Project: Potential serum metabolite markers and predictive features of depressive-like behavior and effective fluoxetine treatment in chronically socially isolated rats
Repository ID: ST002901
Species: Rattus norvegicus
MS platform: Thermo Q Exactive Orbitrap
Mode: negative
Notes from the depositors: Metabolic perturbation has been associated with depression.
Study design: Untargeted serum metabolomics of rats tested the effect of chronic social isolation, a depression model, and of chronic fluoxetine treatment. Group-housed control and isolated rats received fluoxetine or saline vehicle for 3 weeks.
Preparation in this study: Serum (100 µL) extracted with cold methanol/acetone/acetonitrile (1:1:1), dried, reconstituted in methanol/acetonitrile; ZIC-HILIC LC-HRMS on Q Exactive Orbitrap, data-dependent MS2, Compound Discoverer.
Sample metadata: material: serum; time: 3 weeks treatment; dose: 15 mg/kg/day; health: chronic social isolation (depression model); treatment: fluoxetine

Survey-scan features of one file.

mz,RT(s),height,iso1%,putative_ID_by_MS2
215.048,571,1.1e6,-,
217.019,571,1.0e6,-,
215.119,571,5.6e5,-,
215.051,571,5.0e5,-,
215.034,574,4.5e8,7,
161.047,574,3.9e6,6,
119.036,574,3.3e6,5,
101.025,574,2.4e6,-,
217.022,574,8.9e5,-,
131.036,574,8.1e5,-,
165.035,577,2.6e6,-,
146.083,577,5.7e5,-,
245.043,580,8.6e6,7,
152.049,580,1.9e6,-,
259.130,580,1.4e6,15,
92.929,580,9.5e5,-,
116.073,580,9.5e5,-,
330.060,580,7.9e5,-,
154.047,580,6.5e5,-,
134.896,580,5.9e5,-,
94.926,580,5.8e5,-,
160.843,584,2.6e7,3,
164.837,584,8.1e6,2,
158.848,584,1.5e6,-,
525.034,584,8.3e5,27,
262.013,584,7.5e5,34,
80.975,584,7.2e5,-,
140.977,587,2.6e6,-,
195.977,587,2.5e6,-,
142.974,587,2.4e6,-,
70.946,587,2.3e6,-,
192.081,587,1.9e6,-,
193.980,587,1.9e6,-,
72.943,587,1.7e6,-,
197.974,587,1.1e6,-,
89.970,587,9.8e5,-,
144.971,587,7.7e5,-,
248.980,587,6.4e5,-,
301.982,587,5.6e5,-,
87.973,590,1.5e6,-,
255.822,593,2.9e6,-,
257.819,593,2.8e6,-,
259.816,593,9.6e5,-,
245.114,593,7.3e5,-,
219.846,593,5.1e5,-,
139.986,597,2.2e6,-,
91.004,597,1.9e6,-,
132.869,597,6.5e5,-,
188.094,600,1.4e6,-,
175.026,600,7.6e5,-,
180.067,603,4.5e7,10,
360.130,603,2.9e7,15,
162.078,603,8.2e6,6,
71.014,603,7.7e6,9,
190.095,603,4.4e6,-,
370.157,603,2.6e6,-,
152.049,603,5.5e5,-,
225.062,606,2.3e8,8,
179.057,606,1.6e8,7,
89.025,606,8.6e7,3,
113.026,606,2.0e7,5,
161.047,606,1.9e7,7,
119.036,606,1.8e7,4,
101.025,606,1.3e7,4,
143.036,606,1.0e7,5,
87.009,606,4.1e6,4,
131.036,606,4.0e6,5,
359.119,606,2.6e6,-,
85.030,606,2.1e6,-,
182.047,606,1.4e6,-,
405.125,606,1.1e6,-,
125.026,606,8.0e5,6,
342.140,606,7.9e5,-,
95.015,606,7.1e5,-,
269.088,609,7.3e6,10,
149.047,609,3.7e6,4,
179.048,609,1.0e6,-,
165.041,609,1.0e6,-,
179.064,609,7.8e5,-,
225.077,609,6.3e5,-,
129.057,609,6.2e5,-,
207.052,612,1.7e6,8,
242.052,612,1.4e6,8,
294.119,612,9.4e5,-,
103.041,612,6.0e5,-,
135.031,616,1.3e7,4,
133.016,616,1.6e6,4,
112.987,616,1.6e6,-,
61.988,616,1.4e6,-,
114.057,616,1.2e6,-,
105.020,616,1.1e6,-,
275.054,616,1.0e6,-,
212.024,616,9.9e5,-,
75.009,616,8.0e5,-,
147.031,616,7.7e5,-,C5H7O5-
117.021,616,5.5e5,-,
315.093,616,5.4e5,10,
177.041,616,5.0e5,6,
149.996,619,5.6e5,-,
160.843,622,1.6e6,-,
